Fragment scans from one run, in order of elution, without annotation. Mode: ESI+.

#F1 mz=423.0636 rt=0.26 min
  185.0421;19
  203.0526;51
  204.0544;3
  365.1054;100
  366.1100;13
  367.1083;3

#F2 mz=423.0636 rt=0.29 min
  185.0421;19
  203.0525;54
  204.0554;4
  365.1053;100
  366.1086;14
  367.1121;3

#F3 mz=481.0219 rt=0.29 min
  185.0422;12
  203.0528;36
  204.0565;2
  365.1049;100
  366.1083;15
  367.1119;2

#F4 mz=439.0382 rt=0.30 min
  96.9234;18
  98.9202;7
  185.0430;14
  200.9740;8
  203.0531;44
  277.0899;15
  365.1058;100
  366.1077;14
  381.0757;11
  437.1613;17

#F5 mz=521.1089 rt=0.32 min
  118.9727;3
  177.0253;18
  178.0096;5
  178.9922;56
  185.0417;9
  203.0518;25
  245.0520;3
  365.1057;100
  366.1089;18
  367.1110;3

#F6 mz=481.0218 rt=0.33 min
  185.0426;12
  203.0520;43
  204.0504;3
  245.0506;6
  247.0437;5
  275.0623;2
  319.0644;3
  365.1062;100
  366.1067;12
  367.1039;2

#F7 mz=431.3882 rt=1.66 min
  137.0929;6
  164.0850;4
  165.0908;100
  166.0957;12
  365.1101;5

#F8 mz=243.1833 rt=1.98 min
  81.0722;11
  84.0821;12
  95.0870;9
  101.0246;4
  102.0924;100
  103.0951;8
  123.1180;60
  124.1202;5
  128.1063;13

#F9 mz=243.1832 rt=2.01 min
  81.0717;15
  84.0817;20
  102.0922;100
  103.0970;4
  123.1176;32
  124.1198;4
  128.1050;11
  184.1668;5

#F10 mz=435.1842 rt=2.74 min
  165.0903;11
  166.0962;11
  435.1814;100

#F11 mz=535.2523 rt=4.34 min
  333.0634;13
  367.0341;4
  385.0452;11
  535.2531;100

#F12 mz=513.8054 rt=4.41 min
  89.0595;32
  133.0870;100
  144.0785;25
  177.1131;53

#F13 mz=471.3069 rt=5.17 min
  102.0913;100
  103.0966;5
  123.1183;38
  124.1204;8
  128.1088;9
  184.1688;15
  302.1936;4
  424.3053;6
  469.1783;4
  471.3055;78

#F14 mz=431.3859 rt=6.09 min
  133.0643;37
  134.0668;3
  137.0964;8
  165.0912;100
  166.0955;10
  429.2859;22

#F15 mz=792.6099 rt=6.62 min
  114.0911;5
  158.1194;4
  261.1815;18
  262.1886;4
  364.2442;100
  365.2478;15
  366.2462;4
  437.1961;3
  605.5589;3
  792.6069;8

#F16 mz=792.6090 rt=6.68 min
  114.0915;4
  133.0881;2
  261.1801;15
  364.2447;100
  365.2480;19
  366.2489;3
  605.5545;2
  792.6077;5

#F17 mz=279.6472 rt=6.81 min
  81.0709;24
  104.1074;39
  125.0002;33
  131.0009;23
  133.0666;39
  136.9310;24
  149.0218;37
  184.0739;100
  198.9672;29
  216.9819;29

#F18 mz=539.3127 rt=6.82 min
  104.1079;31
  146.9821;19
  184.0714;4
  337.1996;3
  337.2743;16
  439.2184;4
  473.1996;3
  483.2494;100
  484.2501;21
  502.3283;3

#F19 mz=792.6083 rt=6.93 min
  114.0926;3
  158.1161;3
  261.1800;12
  307.2661;2
  364.2447;100
  365.2477;20
  792.6063;5

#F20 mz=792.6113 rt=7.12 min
  114.0923;3
  158.1178;3
  261.1809;14
  262.1845;2
  364.2448;100
  365.2484;17
  366.2546;3
  459.2498;2
  502.2914;4
  792.6092;5

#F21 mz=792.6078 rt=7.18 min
  114.0926;4
  158.1165;4
  261.1809;16
  364.2446;100
  365.2475;19
  366.2496;2
  485.2592;2
  522.3577;5
  544.3388;4
  792.6110;5

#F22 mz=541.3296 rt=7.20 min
  104.1062;15
  146.9813;12
  165.0893;6
  184.0764;5
  307.2603;7
  339.2878;9
  364.2451;7
  485.2633;100
  486.2692;15
  539.3199;17

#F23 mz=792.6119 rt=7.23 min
  114.0917;3
  158.1169;4
  261.1812;17
  262.1855;2
  364.2446;100
  365.2484;19
  366.2502;2
  605.5493;2
  792.6064;5

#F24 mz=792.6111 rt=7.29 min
  114.0918;4
  158.1194;2
  261.1806;20
  364.2444;100
  365.2468;18
  366.2497;2
  792.6057;5

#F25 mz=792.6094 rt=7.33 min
  114.0916;4
  158.1188;5
  261.1801;15
  262.1884;2
  364.2443;100
  365.2474;17
  366.2491;3
  792.6127;5

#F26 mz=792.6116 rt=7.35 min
  114.0927;4
  158.1173;4
  261.1816;17
  307.2615;2
  364.2451;100
  365.2483;17
  366.2520;4
  792.6076;5

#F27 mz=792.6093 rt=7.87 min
  114.0921;4
  158.1180;3
  261.1812;14
  262.1844;3
  307.2652;3
  364.2447;100
  365.2458;21
  605.5557;2
  792.6088;6

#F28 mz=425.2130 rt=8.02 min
  109.1001;6
  149.0127;11
  165.0916;100
  184.0788;7
  205.1243;7
  335.1909;12
  353.2026;6

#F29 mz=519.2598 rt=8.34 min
  165.0911;9
  251.0475;10
  307.1091;21
  308.1127;4
  363.1736;42
  364.1721;11
  419.2332;10
  516.4431;7
  517.4454;7
  519.2610;100

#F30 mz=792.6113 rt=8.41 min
  114.0910;5
  158.1158;3
  184.0749;7
  261.1812;19
  262.1826;3
  307.2639;11
  364.2447;100
  365.2473;18
  605.5519;4
  792.6122;6

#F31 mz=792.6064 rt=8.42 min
  114.0917;3
  158.1193;3
  184.0729;7
  261.1815;17
  262.1835;3
  307.2631;8
  364.2445;100
  365.2485;21
  605.5477;5
  792.6019;5

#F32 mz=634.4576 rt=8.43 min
  165.0915;45
  183.1255;11
  203.1389;6
  261.1801;5
  364.2453;31
  365.2430;6
  519.2568;7
  520.2650;3
  634.4593;100

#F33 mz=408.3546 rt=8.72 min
  86.0970;5
  124.9996;12
  165.0858;5
  184.0737;100
  185.0772;5
  264.2676;53
  265.2723;13
  278.2802;4

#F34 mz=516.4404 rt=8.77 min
  100.0793;7
  165.0905;100
  166.0959;12
  189.0903;12
  191.1051;5
  205.1202;5
  250.1456;6
  418.3289;4
  516.4417;100

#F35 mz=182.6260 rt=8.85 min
  86.0612;5
  100.0768;100
  101.0804;6
  103.0649;11
  138.0699;4
  148.0958;14

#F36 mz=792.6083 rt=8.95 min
  114.0916;4
  158.1168;4
  184.0741;18
  261.1808;18
  307.2629;21
  308.2669;6
  364.2440;100
  365.2480;21
  605.5532;7
  792.6067;4

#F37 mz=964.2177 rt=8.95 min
  89.0613;4
  109.1022;3
  133.0863;14
  175.1487;3
  177.1132;6
  245.2274;9
  263.2360;15
  307.2630;100
  308.2675;21
  309.2763;7

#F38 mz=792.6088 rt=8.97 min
  133.0857;5
  184.0746;16
  261.1805;12
  307.2624;26
  308.2657;5
  364.2450;100
  365.2480;17
  366.2505;3
  605.5505;6
  792.6151;6

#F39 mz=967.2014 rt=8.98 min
  89.0610;8
  133.0847;11
  177.1138;7
  245.2262;9
  263.2367;11
  307.2637;100
  308.2667;23
  309.2747;8
  965.6375;3
  967.2019;41

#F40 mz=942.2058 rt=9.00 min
  89.0604;7
  133.0851;16
  175.1485;3
  177.1126;5
  245.2254;8
  263.2389;11
  264.2416;4
  307.2631;100
  308.2665;24
  309.2751;7

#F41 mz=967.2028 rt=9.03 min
  89.0596;5
  133.0864;16
  177.1147;6
  245.2290;6
  263.2364;14
  307.2635;100
  308.2670;24
  309.2731;6
  965.6199;3
  967.1955;38

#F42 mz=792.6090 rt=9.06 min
  133.0859;7
  184.0735;61
  261.1804;14
  307.2637;32
  308.2668;8
  364.2449;100
  365.2473;22
  605.5527;8
  790.5618;6
  792.6104;5

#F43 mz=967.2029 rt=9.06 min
  89.0603;5
  133.0871;14
  177.1123;8
  245.2263;6
  263.2369;11
  307.2632;100
  308.2669;24
  309.2747;7
  965.6210;6
  967.1988;44

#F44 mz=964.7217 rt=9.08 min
  89.0606;3
  109.1003;2
  133.0865;12
  177.1120;4
  245.2275;8
  263.2370;11
  264.2384;3
  307.2635;100
  308.2666;22
  309.2759;6

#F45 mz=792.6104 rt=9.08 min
  133.0862;5
  184.0743;59
  261.1815;19
  307.2639;38
  308.2672;8
  364.2451;100
  365.2467;19
  605.5514;8
  606.5551;5
  790.5640;8

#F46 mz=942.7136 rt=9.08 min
  89.0608;3
  109.1020;3
  133.0876;12
  177.1133;6
  245.2255;7
  263.2366;13
  307.2631;100
  308.2659;22
  309.2765;6
  940.9666;8

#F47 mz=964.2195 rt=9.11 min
  89.0610;5
  133.0869;13
  177.1125;4
  245.2270;9
  263.2363;15
  264.2437;3
  289.2552;3
  307.2635;100
  308.2668;22
  309.2735;5

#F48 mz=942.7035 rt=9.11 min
  89.0607;4
  133.0866;11
  177.1125;6
  245.2262;8
  263.2369;12
  289.2506;3
  307.2636;100
  308.2669;23
  309.2772;7
  940.9601;8

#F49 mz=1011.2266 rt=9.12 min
  133.0863;17
  177.1129;6
  195.1244;5
  245.2271;6
  263.2373;12
  307.2629;100
  308.2679;25
  309.2762;9
  1009.6579;5
  1011.2237;34

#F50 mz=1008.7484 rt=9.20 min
  89.0613;5
  133.0859;14
  177.1125;9
  195.1241;4
  245.2268;5
  263.2379;11
  289.2538;4
  307.2639;100
  308.2671;18
  309.2766;6

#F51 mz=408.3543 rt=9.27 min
  86.0970;4
  125.0001;9
  184.0736;100
  185.0745;8
  264.2687;69
  265.2726;15
  368.3914;4

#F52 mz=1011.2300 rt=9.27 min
  89.0607;8
  133.0861;17
  177.1129;6
  245.2288;6
  263.2367;12
  307.2628;100
  308.2663;24
  309.2762;6
  1007.6530;4
  1011.2261;34

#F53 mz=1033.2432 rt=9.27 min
  89.0598;4
  133.0860;13
  177.1132;9
  245.2258;7
  263.2365;13
  307.2639;100
  308.2676;21
  309.2721;5
  1029.6753;3
  1033.2373;30

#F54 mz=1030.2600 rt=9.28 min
  89.0594;3
  109.1024;3
  133.0863;11
  177.1139;7
  195.1214;3
  245.2256;6
  263.2366;10
  307.2635;100
  308.2673;21
  309.2742;6

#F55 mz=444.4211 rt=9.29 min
  163.0990;52
  164.1058;21
  165.0916;13
  179.1060;6
  415.3882;6
  429.3968;100
  430.4012;37
  441.3605;9
  442.4037;33
  444.4190;53

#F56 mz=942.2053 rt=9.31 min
  89.0614;4
  95.0865;3
  133.0869;12
  177.1116;7
  245.2254;7
  263.2365;13
  289.2528;3
  307.2633;100
  308.2668;21
  309.2760;6

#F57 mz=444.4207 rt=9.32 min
  150.0936;5
  163.1002;59
  164.1034;9
  165.0915;10
  429.3958;100
  430.3990;33
  431.4049;5
  441.3551;9
  442.4035;20
  444.4199;65

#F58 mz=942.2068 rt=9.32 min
  89.0617;5
  133.0862;13
  177.1118;7
  245.2263;7
  263.2373;12
  264.2425;4
  305.9815;3
  307.2638;100
  308.2681;22
  309.2762;7

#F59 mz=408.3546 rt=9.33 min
  86.0981;4
  124.9999;7
  165.0906;5
  184.0730;100
  185.0781;8
  264.2695;78
  265.2721;17
  278.2798;3
  368.3882;5

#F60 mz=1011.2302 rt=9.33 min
  89.0606;5
  133.0859;13
  177.1119;9
  195.1230;5
  245.2259;8
  263.2367;11
  307.2642;100
  308.2677;27
  309.2740;6
  1011.2244;34

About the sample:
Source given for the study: food metagenome
MS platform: maXis
Sample: setting: liquid; material: beverage; method: C18 reverse phase UHPLC, ESI positive, Bruker maXis impact HD; extract: ethanol-water (9:1); food category: beverage_nonalcoholic
Data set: GFOP - Food - Beverage - Data set 1
Repository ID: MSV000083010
